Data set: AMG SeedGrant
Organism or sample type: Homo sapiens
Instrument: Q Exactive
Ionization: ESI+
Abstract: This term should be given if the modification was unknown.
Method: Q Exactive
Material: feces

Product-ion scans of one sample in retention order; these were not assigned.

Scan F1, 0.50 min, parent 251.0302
251.0306(1000) | 233.1212(43) | 215.1104(13) | 209.0088(106) | 190.9983(72) | 166.9706(17) |
134.1175(185) | 122.9245(14) | 118.9412(17) | 114.8933(652) | 112.8964(17)

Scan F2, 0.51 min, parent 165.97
165.9664(351) | 149.0266(939) | 148.0486(32) | 131.0165(23) | 130.0846(22) | 124.0474(97) |
123.0439(27) | 102.0553(816) | 75.0269(1000)

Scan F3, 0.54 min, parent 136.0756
136.0754(836) | 131.0189(22) | 119.0493(631) | 119.0163(28) | 118.0651(61) | 109.0650(30) |
107.0493(32) | 91.0547(1000) | 76.0285(22)

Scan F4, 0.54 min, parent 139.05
139.0501(1000) | 121.0398(619) | 95.0608(118) | 93.0452(80)

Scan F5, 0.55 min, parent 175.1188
175.1189(1000) | 158.0923(184) | 157.1083(43) | 130.0975(163) | 129.1023(13) | 116.0708(444) |
115.0867(16) | 114.1028(16) | 112.0871(43) | 112.0760(30)

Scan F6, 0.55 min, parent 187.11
187.1070(197) | 169.0177(25) | 145.0065(178) | 116.0708(1000)

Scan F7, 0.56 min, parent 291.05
291.0487(587) | 246.0974(39) | 176.0083(29) | 175.0015(1000) | 122.9247(49) | 84.0811(27)

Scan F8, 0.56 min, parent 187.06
187.0574(356) | 145.0065(144) | 116.0708(1000)

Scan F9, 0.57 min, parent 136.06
136.0618(1000) | 119.0493(104) | 119.0364(14) | 118.0653(6) | 94.0404(7) | 91.0547(152)

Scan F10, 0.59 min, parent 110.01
105.0036(1000) | 100.0247(600) | 93.0451(25) | 87.0043(65) | 86.9932(466) | 83.0609(29) |
82.0143(131)

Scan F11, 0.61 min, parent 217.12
217.1167(434) | 199.1076(112) | 158.0809(38) | 156.0403(23) | 116.0708(1000) | 114.0551(21) |
84.0812(31) | 84.0449(32)

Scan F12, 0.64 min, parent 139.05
139.0501(1000) | 121.0397(611) | 95.0608(118) | 93.0452(85)

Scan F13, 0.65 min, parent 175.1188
175.1188(1000) | 158.0922(197) | 157.1084(40) | 130.0975(171) | 129.1021(24) | 129.0742(18) |
116.0708(438) | 115.0869(17) | 115.0584(16) | 114.1027(10) | 112.0872(56) | 112.0760(49)

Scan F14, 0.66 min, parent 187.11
187.1073(205) | 145.0067(24) | 116.0708(1000)

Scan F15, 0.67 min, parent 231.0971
231.0996(518) | 214.0709(77) | 213.0867(341) | 197.0637(22) | 196.0602(785) | 195.0761(72) |
185.0916(93) | 171.0762(383) | 168.0654(33) | 125.0709(37) | 116.0708(1000) | 100.0758(27) |
88.0397(217)

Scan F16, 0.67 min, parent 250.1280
250.1282(127) | 232.1176(1000) | 232.0804(27) | 214.1070(493) | 204.1228(264) | 196.0965(36) |
186.1122(474) | 172.0963(20) | 168.1017(95) | 150.0911(29) | 131.0577(29) | 130.0862(27) |
118.0864(39)

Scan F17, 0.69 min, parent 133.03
133.0318(78) | 87.1002(1000) | 87.0268(121) | 86.0969(218)

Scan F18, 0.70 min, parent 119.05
119.0493(537) | 91.0547(1000)

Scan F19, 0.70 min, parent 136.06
136.0618(620) | 119.0493(692) | 118.0654(43) | 109.0651(23) | 107.0494(29) | 91.0547(1000)

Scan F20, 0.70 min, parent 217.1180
217.1176(399) | 199.1075(112) | 156.0405(31) | 116.0708(1000)

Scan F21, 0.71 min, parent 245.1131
245.1129(131) | 227.1023(1000) | 209.0918(125) | 181.0970(101) | 116.0708(475) | 102.0553(22) |
84.0448(116)

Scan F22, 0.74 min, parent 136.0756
136.0756(949) | 119.0493(666) | 118.0654(20) | 91.0546(1000)

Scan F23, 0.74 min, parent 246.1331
246.1335(741) | 229.1178(50) | 228.1225(775) | 218.1384(230) | 210.1121(53) | 200.1279(1000) |
190.0715(36) | 186.0870(34) | 183.1127(40) | 182.1171(213) | 164.1068(50) | 157.0970(28) |
154.0499(37) | 147.1125(38) | 147.0762(21) | 143.1180(40) | 132.1020(36) | 131.0577(125) |
129.1023(75) | 117.0738(29) | 116.0707(41) | 115.0392(25) | 114.0552(27) | 98.0966(26) |
88.0398(26) | 87.0320(30) | 86.0969(233) | 84.0812(59)

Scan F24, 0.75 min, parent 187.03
187.0285(1000) | 170.0016(34) | 169.0176(83) | 145.0065(731) | 116.0708(799) | 113.0349(18)

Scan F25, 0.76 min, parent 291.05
291.0487(438) | 175.0016(1000)

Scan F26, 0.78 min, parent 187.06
187.0575(1000) | 169.0177(14) | 145.0066(108) | 116.0708(171) | 113.0348(16)

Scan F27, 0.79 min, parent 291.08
291.0842(968) | 175.0015(1000) | 152.0565(36) | 136.0614(34)

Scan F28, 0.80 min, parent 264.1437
264.1435(75) | 246.1332(1000) | 228.1227(528) | 218.1384(222) | 210.1118(26) | 200.1278(446) |
190.0709(26) | 182.1174(65) | 132.1019(36) | 131.0575(34) | 86.0969(63)

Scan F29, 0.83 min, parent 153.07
136.0394(28) | 136.0141(59) | 133.0327(65) | 130.0170(50) | 129.9859(49) | 128.0455(279) |
126.0549(37) | 110.0602(43) | 110.0351(1000) | 82.0404(33)

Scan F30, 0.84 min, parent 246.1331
246.1339(666) | 229.1178(40) | 228.1229(845) | 218.1380(154) | 210.1123(68) | 200.1279(1000) |
190.0710(77) | 188.0914(76) | 186.0873(33) | 182.1175(224) | 175.1072(39) | 164.1073(74) |
154.0495(45) | 147.1124(31) | 143.1178(65) | 132.1019(41) | 132.0768(28) | 132.0657(33) |
132.0294(74) | 131.0576(110) | 130.0860(26) | 129.1025(106) | 118.0866(51) | 88.0397(47) |
86.0969(182) | 84.0814(85)
